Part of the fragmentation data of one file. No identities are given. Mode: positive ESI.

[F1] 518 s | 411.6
249.0 8
291.0 7
304.9 18
305.9 7
351.0 41
352.0 18
354.1 8
364.9 100
365.9 35
382.3 60
382.9 45
383.7 23
393.1 14
394.1 11

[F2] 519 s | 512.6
229.0 10
331.0 16
332.0 14
340.7 100
341.4 32
349.0 11
365.0 47
366.0 22
421.9 8
451.9 12
466.1 7
493.1 19
494.0 69
495.1 28

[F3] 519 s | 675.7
338.2 85
407.0 20
466.8 19
494.0 40
495.1 38
503.2 50
503.8 25
527.0 67
528.0 100
529.1 42
629.0 33
656.1 43
657.2 41
658.3 19

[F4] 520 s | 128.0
81.0 4
82.0 9
82.9 17
84.0 17
84.9 8
86.1 8
98.9 9
100.0 8
108.9 100
109.9 51
116.2 5
127.9 5

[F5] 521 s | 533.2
191.0 51
351.9 7
353.1 4
361.0 5
362.1 100
362.6 14
380.9 12
442.1 7
443.1 26
473.0 6
486.9 8
514.0 11
515.0 14
516.1 5

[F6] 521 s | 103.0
60.0 17
81.4 6
83.9 100
84.9 19
90.3 14
91.4 6

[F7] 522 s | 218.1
129.0 18
144.0 9
147.0 26
157.0 33
158.0 10
162.0 22
171.0 14
173.0 11
175.0 25
188.9 20
199.0 84
200.0 100
201.0 17
203.1 32

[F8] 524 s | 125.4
81.1 7
83.9 6
84.9 100
97.1 8
106.9 26
107.9 19
112.9 5

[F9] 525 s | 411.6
244.8 5
249.0 8
291.0 7
304.8 13
320.9 5
350.9 49
352.0 9
364.9 100
365.9 22
382.3 44
382.8 54
383.7 15
393.1 13
394.1 7

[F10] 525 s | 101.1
55.0 11
59.1 8
71.9 8
73.0 8
81.9 4
82.9 100
83.9 95
89.4 8

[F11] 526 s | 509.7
208.9 6
306.0 7
310.9 7
329.0 88
330.0 12
347.0 23
364.1 15
418.8 7
445.1 7
475.0 100
476.1 19
490.1 8
491.1 60
492.1 21

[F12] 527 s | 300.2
169.9 24
171.0 64
210.9 39
224.9 14
245.0 27
253.9 15
255.1 20
271.0 69
272.0 13
281.0 100
282.0 57
283.0 41
284.2 12
290.8 16

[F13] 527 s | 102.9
81.5 23
84.0 100
85.0 15
90.3 99
91.1 12
98.8 6
99.3 4

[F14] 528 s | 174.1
60.0 34
114.0 6
116.0 41
126.9 8
127.9 10
130.0 22
131.0 18
131.9 35
132.9 10
145.0 9
154.9 12
155.9 47
157.0 100
158.0 63

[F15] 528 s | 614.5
338.2 7
352.3 10
414.1 23
443.1 100
496.1 23
497.1 11
514.1 9
524.1 11
567.0 8
568.0 10
595.2 52
596.3 20
597.1 29
598.2 9

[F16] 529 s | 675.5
338.3 100
407.0 13
421.7 16
422.6 13
466.7 15
494.0 29
495.1 32
503.3 35
527.0 36
528.0 61
529.0 22
629.0 30
656.1 26
657.2 25

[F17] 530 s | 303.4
147.0 16
189.0 13
212.9 11
243.1 12
245.0 10
246.1 12
256.1 53
257.0 23
258.0 11
274.0 11
284.0 69
285.0 100
286.0 21
293.8 10

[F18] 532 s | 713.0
370.0 64
371.0 37
527.1 42
541.3 43
592.0 34
654.0 33
666.0 30
667.0 87
668.1 30
669.2 70
693.2 30
694.1 46
695.1 100
696.2 39

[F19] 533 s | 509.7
208.9 6
306.0 7
311.0 4
329.0 89
330.0 12
347.0 25
364.0 14
445.1 8
462.9 6
475.1 100
476.1 18
490.2 7
491.0 65
492.0 22

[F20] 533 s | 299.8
152.1 14
167.9 10
170.0 23
170.9 87
211.1 45
224.9 20
239.0 14
252.9 20
254.0 10
271.0 82
272.0 10
281.0 100
282.0 55
290.2 17

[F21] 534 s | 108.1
61.0 5
67.0 33
79.0 100
79.9 14
81.0 15
85.1 8
91.0 43
93.1 4
98.5 5

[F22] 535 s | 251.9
148.9 20
164.9 9
165.9 10
190.9 100
191.9 7
192.8 10
204.9 16
208.0 30
215.1 6
223.0 30
232.9 46
234.0 25
234.9 6
242.0 19

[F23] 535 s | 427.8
255.9 5
291.8 5
320.9 16
336.6 6
345.6 7
346.1 5
367.0 49
367.9 5
380.9 100
382.0 16
397.3 5
398.3 33
409.1 14
410.0 10

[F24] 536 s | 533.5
189.9 6
190.9 43
191.9 20
353.0 7
362.0 100
362.8 21
381.1 13
443.0 35
443.7 7
473.9 6
487.0 13
514.1 11
515.2 15
516.1 15

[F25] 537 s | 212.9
70.0 8
116.1 22
141.0 22
151.9 9
166.0 14
167.0 11
167.9 10
184.0 15
191.2 8
194.0 46
195.0 100
199.9 33
200.5 15
202.9 8

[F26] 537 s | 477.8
255.0 11
305.0 16
305.6 11
316.0 25
347.9 10
360.2 12
365.0 33
382.8 10
417.1 17
431.1 15
433.1 22
434.1 14
459.1 100
460.2 37

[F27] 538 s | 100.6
55.0 15
56.1 21
58.0 18
59.2 11
68.9 5
72.0 51
79.0 9
82.1 57
82.9 100
84.0 35
85.1 7
88.1 9
91.0 4

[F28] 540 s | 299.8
151.9 18
168.0 11
169.9 19
170.9 72
211.0 37
225.1 13
239.0 9
253.0 18
270.9 57
272.0 14
281.0 100
282.0 71
283.1 13
290.3 18

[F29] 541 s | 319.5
158.0 11
204.0 43
228.9 11
234.0 15
247.1 13
259.0 11
261.0 12
272.0 15
273.1 12
274.2 12
300.1 43
301.1 100
302.1 43
303.1 28

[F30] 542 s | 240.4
128.0 29
129.0 16
181.1 24
194.0 40
195.0 31
196.0 69
197.0 17
199.0 27
211.9 32
216.8 22
221.0 33
222.0 100
222.9 97
231.1 21

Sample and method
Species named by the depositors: Data from multiple bacteria
Mass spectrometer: LTQ FT
Preparation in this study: Direct infusion of bacterial extracts or nanoDESI-MS/MS sampling from agar cultures on LTQ FT instrument.
Medium: ISP2 agar
Method: nanoDESI-MS/MS direct sampling
Data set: Molecular networking as a dereplication strategy -Figure 4
